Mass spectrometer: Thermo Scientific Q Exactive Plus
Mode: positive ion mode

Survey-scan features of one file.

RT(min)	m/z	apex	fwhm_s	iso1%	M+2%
1.27	233.113	5.2e5	3	-	-
1.27	244.082	5.0e5	4	-	-
1.27	180.088	4.8e5	3	-	-
1.27	270.118	4.7e5	5	-	-
1.28	89.060	4.3e6	17	4	-
1.28	114.055	1.3e6	4	-	-
1.28	213.123	5.4e5	7	-	-
1.30	121.051	2.0e6	4	-	-
1.30	132.066	6.1e5	3	-	-
1.32	168.015	1.0e6	4	-	-
1.32	172.060	8.5e5	4	-	-
1.32	109.101	6.0e5	279	-	-
1.32	180.102	5.1e5	4	-	-
1.34	318.120	3.5e6	5	15	-
1.34	371.145	1.9e6	5	17	-
1.34	288.192	8.6e5	5	-	-
1.35	115.050	2.1e6	5	-	-
1.35	240.181	9.4e5	10	-	-
1.35	103.054	5.6e5	18	-	-
1.36	91.054	3.2e6	5	7	-
1.36	287.044	2.9e6	30	12	-
1.36	95.049	1.9e6	5	5	-
1.36	363.155	1.8e6	3	24	-
1.36	121.065	9.7e5	5	-	-
1.36	107.049	7.2e5	8	-	-
1.36	268.104	6.0e5	5	-	-
1.37	205.118	9.7e5	5	-	-
1.39	264.090	3.4e6	5	10	5
1.40	160.147	1.1e6	5	-	-
1.40	159.144	9.9e5	3	-	-
1.40	159.156	9.3e5	5	-	-
1.40	159.155	8.2e5	5	-	-
1.40	176.092	5.2e5	6	-	-
1.40	317.291	5.1e5	3	-	-
1.40	159.158	4.8e5	5	-	-
1.41	497.197	2.8e6	5	22	5
1.41	159.142	1.4e6	4	-	-
1.41	447.202	6.3e5	8	22	-
1.43	101.023	2.6e6	4	-	-
1.43	232.129	5.7e5	5	-	-
1.44	452.260	7.1e5	5	20	-
1.44	321.202	6.4e5	11	17	-
1.44	209.102	5.7e5	43	-	-
1.44	262.038	5.6e5	5	-	-
1.45	159.029	3.9e6	5	5	-
1.45	141.018	2.0e6	5	7	-
1.45	189.123	1.6e6	6	-	-
1.45	132.096	1.5e6	6	-	-
1.45	85.029	1.1e6	5	-	-
1.45	113.023	7.0e5	5	-	-
1.45	177.039	6.2e5	5	-	-
1.45	132.094	4.9e5	6	-	-
1.47	442.228	8.7e5	5	17	-
1.47	194.066	7.0e5	5	-	-
1.47	94.065	5.3e5	7	-	-
1.48	425.213	1.6e6	4	20	-
1.48	206.102	1.0e6	5	10	-
1.48	284.099	8.5e5	5	-	-
1.49	241.155	1.1e6	23	15	-
1.49	147.076	5.8e5	5	-	-
1.49	213.980	5.3e5	7	-	-
1.49	162.055	4.8e5	6	-	-
1.49	315.014	4.8e5	5	-	-
1.49	233.150	4.7e5	5	-	-
1.50	132.097	2.7e6	11	-	-
1.50	126.012	7.5e5	5	-	-
1.50	191.103	5.1e5	5	-	-
1.52	219.134	1.2e6	5	11	-
1.56	233.113	1.6e6	6	11	-
1.56	151.062	1.4e6	7	7	-
1.57	315.178	2.4e6	5	10	-
1.57	247.129	1.2e6	5	12	-
1.58	176.038	1.1e6	9	-	-
1.58	157.097	7.0e5	7	-	-
1.58	229.119	5.0e5	5	-	-
1.61	325.052	9.0e5	40	-	-
1.61	264.144	8.1e5	8	11	-
1.61	224.552	7.2e5	6	17	-
1.62	220.118	2.7e6	21	11	-
1.62	217.155	1.4e6	6	11	-
1.62	294.155	1.4e6	12	14	-
1.63	291.191	1.1e6	9	-	-
1.63	442.228	6.3e5	6	22	-
1.65	257.113	7.7e5	7	15	-
1.66	153.066	1.2e6	9	9	-
1.70	88.076	3.8e6	13	-	-
1.70	142.123	1.2e6	7	9	-
1.70	244.202	5.2e5	8	15	-
1.71	146.081	7.5e5	10	-	-
1.73	114.091	3.8e6	26	-	-
1.73	137.046	3.1e6	10	5	-
1.73	182.067	1.5e6	7	6	-
1.75	140.034	1.7e6	6	5	-
1.75	184.061	7.9e5	7	8	-
1.77	254.160	9.1e5	26	11	-
1.77	240.181	7.6e5	21	11	-
1.83	168.123	1.6e6	8	6	-
1.84	196.155	3.9e6	9	8	-
1.85	182.103	8.7e5	7	6	-
1.85	165.076	8.2e5	7	6	-
1.87	210.134	1.3e6	8	8	-
1.92	153.041	1.1e6	9	5	-
1.97	114.091	4.2e6	6	-	-
1.99	164.093	7.4e5	8	7	-
1.99	213.087	6.5e5	8	16	-
2.01	195.531	9.9e5	9	13	-
2.01	390.054	9.1e5	9	14	9
2.02	89.079	3.3e6	10	-	-
2.08	89.079	3.2e6	6	2	-
2.08	118.086	3.0e6	15	-	-
2.08	204.087	6.2e5	9	8	-
2.14	100.076	4.4e6	18	-	-
2.15	144.048	1.5e6	7	-	-
2.22	115.039	6.3e5	11	5	-
2.32	217.155	6.3e5	7	10	-
2.35	89.060	2.2e6	23	-	-
2.41	167.056	1.1e6	10	7	-
2.46	132.102	1.4e6	149	-	-
2.49	134.096	8.9e5	8	10	-
2.50	215.139	2.8e6	34	11	-
2.50	103.054	2.4e6	7	-	-
2.51	173.165	2.1e6	8	9	-
2.53	89.060	2.0e6	6	-	-
2.55	103.054	3.0e6	3	-	-
2.58	166.079	6.3e5	10	-	-
2.59	98.512	2.8e6	79	-	-
2.60	265.155	5.0e5	10	18	-
2.60	162.998	4.7e5	350	-	-
2.62	187.144	5.0e5	71	-	-
2.65	120.076	6.6e5	7	-	-
2.67	166.092	1.4e6	9	8	44
2.67	166.079	1.2e6	8	-	-
2.67	120.085	6.1e5	14	-	-
2.69	118.086	3.4e6	43	-	-
2.69	107.049	1.4e6	11	-	-
2.69	91.054	9.1e5	17	-	-
2.70	131.049	2.2e6	9	10	-
2.70	149.060	1.3e6	10	11	-
2.70	167.084	7.4e5	9	-	-
2.70	331.165	6.1e5	6	19	-
2.71	205.097	1.1e6	88	13	-
2.72	158.962	9.3e5	262	-	-
2.74	98.512	2.7e6	174	-	-
2.74	89.060	2.1e6	10	-	-
2.85	191.092	1.3e6	10	8	-
2.89	255.145	2.5e6	11	11	-
2.89	238.119	1.8e6	10	11	-
2.89	300.203	6.2e5	10	14	-
2.90	139.982	5.3e5	271	-	-
3.01	203.139	5.9e5	8	9	-
3.02	154.050	6.9e5	8	7	-
3.05	160.097	6.3e5	11	8	-
3.06	89.060	2.0e6	24	-	-
3.10	118.086	2.7e6	17	-	-
3.19	113.964	1.4e6	8	-	-
3.20	227.103	5.2e5	10	11	-
3.22	189.123	2.8e6	8	8	-
3.25	89.060	2.1e6	7	-	-
3.29	188.071	6.3e5	80	-	-
3.35	247.129	8.0e5	8	11	-
3.37	89.060	2.2e6	7	-	-
3.37	113.964	1.3e6	20	-	-
3.39	212.149	1.1e6	11	9	-
3.41	242.100	5.9e5	11	9	-
3.51	209.102	3.7e6	9	8	-
3.51	231.084	6.7e5	9	8	-
3.52	226.129	6.7e5	9	8	-
3.59	268.139	6.2e5	6	10	-
3.61	100.076	3.7e6	11	-	-
3.63	118.086	2.8e6	29	-	-
3.64	91.039	5.6e5	15	-	-
3.64	203.139	5.2e5	7	9	-
3.69	189.123	1.3e6	7	8	-
3.76	88.076	2.4e6	7	-	-
3.77	370.110	8.3e5	4	13	9
3.82	247.129	5.4e5	6	10	14
3.85	173.165	5.2e5	6	9	-
3.87	190.090	5.0e5	9	-	-
3.93	279.134	2.4e6	7	14	1
3.96	113.964	1.1e6	23	-	-
3.96	167.045	1.1e6	5	7	-
3.97	89.060	1.8e6	11	-	-
4.03	146.060	3.8e6	6	8	-
4.03	208.061	7.9e5	5	10	-
4.06	88.076	2.6e6	18	-	-
4.06	145.134	1.5e6	10	7	-
4.06	232.202	7.0e5	7	11	-
4.06	231.171	6.2e5	5	8	-
4.06	128.107	5.2e5	10	7	-
4.08	254.150	1.4e6	6	12	-
4.09	255.134	6.6e5	5	14	-
4.11	148.112	7.2e5	4	10	-
4.19	89.060	1.2e6	4	-	-
4.22	325.089	4.9e5	4	-	-
4.24	275.091	1.6e6	5	17	-
4.26	113.964	1.1e6	6	-	-
4.27	173.094	4.7e5	3	21	-
4.32	89.060	1.6e6	8	-	-
4.33	235.118	3.9e6	4	10	-
4.37	245.150	5.2e5	5	15	-
